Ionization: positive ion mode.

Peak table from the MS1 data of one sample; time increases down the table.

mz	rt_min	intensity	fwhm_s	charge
158.081	10.25	4.9e4	59	-
326.040	10.25	4.7e4	10	-
240.142	10.25	4.5e4	19	-
626.111	10.27	2.2e5	13	1
139.052	10.27	2.0e5	12	-
249.119	10.27	2.0e5	13	-
144.066	10.27	1.4e5	27	-
422.035	10.27	1.4e5	13	-
287.087	10.27	1.3e5	13	-
405.008	10.27	1.2e5	13	-
320.108	10.27	1.2e5	15	-
194.118	10.27	1.1e5	516	-
406.005	10.27	9.9e4	9	-
322.124	10.27	8.9e4	27	-
202.180	10.27	8.0e4	509	-
320.061	10.27	6.8e4	24	-
617.148	10.27	6.5e4	10	-
616.151	10.27	6.2e4	14	-
229.022	10.27	5.8e4	26	-
145.063	10.27	5.4e4	7	-
143.082	10.27	4.5e4	148	-
338.119	10.30	4.0e5	16	1
213.048	10.30	2.0e5	32	-
625.114	10.30	1.8e5	13	-
187.073	10.30	1.7e5	12	-
323.108	10.30	1.7e5	18	-
652.052	10.30	1.1e5	19	-
791.153	10.30	6.8e4	12	-
231.061	10.30	6.0e4	15	-
615.153	10.30	5.7e4	15	-
793.149	10.30	4.7e4	12	-
326.053	10.30	4.1e4	10	-
814.130	10.30	4.0e4	18	-
646.043	10.30	3.9e4	15	-
296.131	10.30	3.8e4	63	-
631.067	10.32	4.0e5	16	1
630.070	10.32	3.5e5	16	-
138.055	10.32	3.1e5	19	-
210.061	10.32	2.2e5	21	-
205.045	10.32	1.2e5	17	-
322.017	10.32	1.1e5	17	-
653.050	10.32	1.1e5	19	1
199.181	10.32	1.1e5	518	-
260.053	10.32	8.8e4	10	-
168.065	10.32	7.8e4	12	-
126.055	10.32	5.3e4	37	-
207.124	10.32	4.9e4	48	-
155.045	10.32	4.9e4	16	-
418.005	10.32	3.8e4	20	-
125.090	10.32	3.7e4	42	-
174.076	10.32	3.7e4	20	-
340.027	10.35	4.5e5	36	-
236.124	10.35	1.1e5	16	-
324.092	10.35	7.2e4	30	-
178.159	10.35	5.1e4	110	-
236.076	10.35	4.7e4	18	-
262.151	10.35	4.4e4	18	-
277.116	10.37	4.5e5	15	1
757.087	10.37	1.5e5	17	1
233.027	10.37	9.8e4	27	-
319.077	10.37	5.5e4	21	-
477.116	10.37	5.3e4	6	-
856.124	10.37	4.5e4	9	-
292.113	10.40	4.4e5	26	1
172.153	10.40	9.3e4	518	-
424.089	10.40	4.0e4	27	-
251.041	10.42	3.6e5	14	-
136.062	10.42	3.5e5	54	-
241.031	10.42	2.4e5	15	-
248.042	10.42	2.2e5	12	-
255.008	10.42	1.6e5	27	-
315.079	10.42	1.4e5	17	-
224.128	10.42	1.1e5	519	-
236.998	10.42	7.1e4	17	-
461.358	10.42	7.1e4	69	-
174.998	10.42	7.0e4	27	-
347.167	10.42	5.8e4	11	-
721.505	10.42	5.7e4	66	-
161.165	10.42	5.4e4	84	-
276.118	10.42	5.2e4	17	-
235.056	10.42	4.5e4	23	-
118.097	10.42	4.5e4	50	-
441.270	10.42	3.7e4	17	-
436.341	10.42	3.7e4	23	-
271.027	10.45	3.7e5	14	-
88.112	10.45	2.6e5	105	-
277.139	10.45	1.4e5	12	-
235.092	10.45	1.2e5	21	-
360.113	10.45	8.3e4	26	-
260.076	10.45	6.6e4	30	-
259.105	10.45	5.9e4	14	-
152.047	10.45	4.8e4	38	-
130.055	10.45	4.6e4	47	-
284.196	10.45	4.5e4	18	-
257.076	10.45	4.3e4	20	-
457.303	10.45	4.2e4	39	-
250.045	10.47	6.4e4	15	-
291.082	10.47	5.9e4	15	-
442.099	10.47	5.5e4	50	-
287.001	10.50	9.4e4	14	-
